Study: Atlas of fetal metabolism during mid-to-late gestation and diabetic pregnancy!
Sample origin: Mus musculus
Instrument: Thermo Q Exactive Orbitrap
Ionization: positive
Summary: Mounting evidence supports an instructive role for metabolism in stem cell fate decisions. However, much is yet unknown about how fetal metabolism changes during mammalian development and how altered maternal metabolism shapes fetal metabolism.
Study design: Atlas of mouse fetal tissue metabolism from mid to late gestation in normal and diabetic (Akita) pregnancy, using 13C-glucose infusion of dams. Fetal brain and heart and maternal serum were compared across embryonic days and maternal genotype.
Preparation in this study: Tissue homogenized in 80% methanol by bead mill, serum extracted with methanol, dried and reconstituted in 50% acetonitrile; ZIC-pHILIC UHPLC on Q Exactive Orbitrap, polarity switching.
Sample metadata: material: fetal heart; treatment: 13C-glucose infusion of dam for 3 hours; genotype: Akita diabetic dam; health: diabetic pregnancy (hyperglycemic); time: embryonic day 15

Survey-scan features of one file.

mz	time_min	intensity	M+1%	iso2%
252.1635	12.94	5.2e3	-	-
190.1320	13.00	2.2e4	-	-
212.0138	13.00	2.1e4	-	-
189.1258	13.00	1.0e4	-	-
321.9134	13.00	5.9e3	-	-
264.1593	13.00	4.2e3	-	-
319.9352	13.00	3.7e3	-	-
212.1377	13.05	1.4e4	-	-
189.1069	13.05	8.7e3	-	-
189.1487	13.05	4.6e3	-	-
145.1085	13.11	1.2e4	-	-
212.0507	13.11	9.2e3	-	-
318.9383	13.11	9.0e3	-	-
198.9435	13.17	7.9e3	-	-
118.0978	13.17	5.5e3	-	-
193.0019	13.17	4.6e3	-	-
104.0824	13.17	3.9e3	-	-
336.9150	13.23	9.7e3	-	-
195.9688	13.23	4.6e3	-	-
340.0289	13.23	4.2e3	-	-
226.1078	13.23	4.1e3	-	-
118.0729	13.23	3.7e3	-	-
212.0750	13.28	5.8e3	-	-
226.1800	13.28	4.5e3	-	-
217.9502	13.34	3.3e4	-	-
141.0510	13.34	3.3e4	-	-
122.0066	13.34	3.0e4	-	-
223.9545	13.34	1.1e4	-	-
136.0759	13.34	4.8e3	-	-
113.0714	13.34	4.5e3	-	-
274.2741	13.34	4.0e3	-	-
399.8910	13.34	3.5e3	-	-
143.0486	13.46	5.1e3	-	-
236.1354	13.46	4.9e3	-	-
251.0546	13.46	4.8e3	-	-
203.0529	13.46	4.3e3	-	-
170.0933	13.46	3.9e3	-	-
154.0864	13.46	3.8e3	-	-
164.9208	13.46	3.5e3	-	-
188.9417	13.52	4.5e3	-	-
